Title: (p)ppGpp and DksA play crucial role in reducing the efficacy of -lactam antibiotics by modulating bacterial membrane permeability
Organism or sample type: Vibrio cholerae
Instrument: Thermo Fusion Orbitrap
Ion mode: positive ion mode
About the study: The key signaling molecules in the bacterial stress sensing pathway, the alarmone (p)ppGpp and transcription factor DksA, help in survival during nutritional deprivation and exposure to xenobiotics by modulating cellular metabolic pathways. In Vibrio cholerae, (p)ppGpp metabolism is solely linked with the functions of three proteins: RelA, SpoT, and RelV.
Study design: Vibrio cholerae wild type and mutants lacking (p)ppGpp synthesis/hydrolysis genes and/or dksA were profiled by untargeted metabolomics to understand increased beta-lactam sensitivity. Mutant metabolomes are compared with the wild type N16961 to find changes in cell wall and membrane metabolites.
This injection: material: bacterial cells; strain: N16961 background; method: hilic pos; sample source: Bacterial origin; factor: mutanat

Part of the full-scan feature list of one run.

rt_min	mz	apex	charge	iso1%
20.80	453.1675	1.1e4	-	-
20.80	200.1839	6.7e3	-	-
20.80	115.0869	5.7e3	-	-
20.83	226.1914	5.4e4	-	-
20.83	473.2647	2.3e4	1	27
20.86	130.1591	8.2e4	1	10
20.86	304.3000	1.7e4	-	-
20.86	228.8130	7.1e3	-	-
20.86	112.0507	6.1e3	-	-
20.89	556.4422	5.7e3	-	-
20.92	212.1183	1.2e4	-	-
20.95	185.1649	2.0e4	-	-
20.95	182.1904	1.6e4	-	-
20.95	227.1948	7.4e3	-	-
20.95	112.0758	6.0e3	-	-
20.95	712.3455	5.8e3	-	-
21.04	212.1757	2.4e4	-	-
21.04	111.0554	5.8e3	-	-
21.04	717.3989	5.6e3	-	-
21.04	137.1074	5.5e3	-	-
21.07	606.4651	6.8e3	-	-
21.07	191.1179	6.0e3	-	-
21.10	206.1540	1.0e4	-	-
21.10	98.0602	5.6e3	-	-
21.13	308.2333	5.7e3	-	-
21.16	155.1543	9.2e3	-	-
21.16	361.9815	6.9e3	-	-
21.16	81.0449	6.1e3	-	-
21.18	464.6614	6.0e3	-	-
21.21	157.1336	6.0e3	-	-
21.21	230.8101	5.7e3	-	-
21.21	330.9487	5.4e3	-	-
21.24	705.4196	5.6e3	-	-
21.27	192.1747	8.4e3	-	-
21.27	246.1601	7.1e3	-	-
21.27	760.2200	5.7e3	-	-
21.30	190.8232	6.1e3	-	-
21.30	480.2805	6.0e3	-	-
21.30	557.5543	5.6e3	-	-
21.33	192.1383	1.8e4	-	-
21.33	663.4351	6.8e3	-	-
21.36	184.1809	7.0e3	-	-
21.36	717.3988	6.7e3	-	-
21.36	146.0812	5.6e3	-	-
21.36	703.4218	5.4e3	-	-
21.39	556.2754	7.4e3	-	-
21.39	139.0754	5.4e3	-	-
21.39	436.6338	5.4e3	-	-
21.42	434.3127	1.5e4	-	-
21.42	113.0598	5.4e3	-	-
21.45	198.1601	8.1e3	-	-
21.48	178.1227	4.1e4	1	13
21.48	232.1445	7.1e3	-	-
21.48	101.0962	5.5e3	-	-
21.51	583.5103	5.7e3	-	-
21.54	390.7288	6.1e3	-	-
21.54	191.1179	5.8e3	-	-
21.60	453.1676	1.1e4	-	-
21.60	721.3932	7.5e3	-	-
21.60	425.6632	6.2e3	-	-
21.60	947.2852	5.4e3	-	-
21.60	394.3468	5.4e3	-	-
21.66	101.1074	7.6e3	-	-
21.66	185.1478	5.5e3	-	-
21.69	143.1180	7.1e4	-	-
21.69	871.4805	5.7e3	-	-
21.69	111.0918	5.5e3	-	-
21.69	532.5324	5.4e3	-	-
21.69	477.6297	5.4e3	-	-
21.72	329.7645	6.0e3	-	-
21.75	72.0809	5.5e3	-	-
21.75	388.7315	5.5e3	-	-
21.78	627.4923	5.5e3	-	-
21.84	184.1445	4.5e4	-	-
21.87	438.3791	7.7e3	-	-
21.87	144.1213	7.1e3	-	-
21.87	680.3977	5.6e3	-	-
21.87	538.1626	5.5e3	-	-
21.89	178.1339	1.3e4	-	-
21.89	414.2153	1.0e4	-	-
21.89	974.1306	6.1e3	-	-
21.89	920.3638	5.6e3	-	-
21.89	99.1169	5.6e3	-	-
21.92	218.1540	5.5e3	-	-
21.98	567.5365	7.2e3	-	-
21.98	955.1982	5.8e3	-	-
21.98	226.1591	5.8e3	-	-
22.01	194.8549	6.0e3	-	-
22.01	766.3096	5.9e3	-	-
22.01	865.5640	5.7e3	-	-
22.04	871.4798	5.8e3	-	-
22.04	674.4060	5.8e3	-	-
22.07	894.4070	5.9e3	-	-
22.10	966.2170	5.8e3	-	-
22.10	78.9558	5.7e3	-	-
22.10	136.0758	5.4e3	-	-
22.13	217.1071	6.4e3	-	-
22.16	351.3300	5.5e3	-	-
22.19	128.1435	1.9e4	-	-
22.19	834.6489	5.9e3	-	-
22.19	953.2011	5.6e3	-	-
22.19	964.2199	5.5e3	-	-
22.22	799.7429	6.2e3	-	-
22.25	915.3369	5.7e3	-	-
22.25	557.5542	5.7e3	-	-
22.28	614.4500	5.6e3	-	-
22.28	752.3327	5.6e3	-	-
22.28	394.3469	5.4e3	-	-
22.37	116.0707	6.8e3	-	-
22.43	199.2057	6.9e3	-	-
22.43	988.1075	6.1e3	-	-
22.46	844.6350	6.2e3	-	-
22.46	909.3452	5.9e3	-	-
22.49	934.2688	6.7e3	-	-
22.60	409.2717	7.5e3	-	-
22.60	191.1040	6.8e3	-	-
22.63	112.0506	5.6e3	-	-
22.66	663.4353	5.8e3	-	-
22.69	270.8287	6.3e3	-	-
22.72	773.8582	7.2e3	-	-
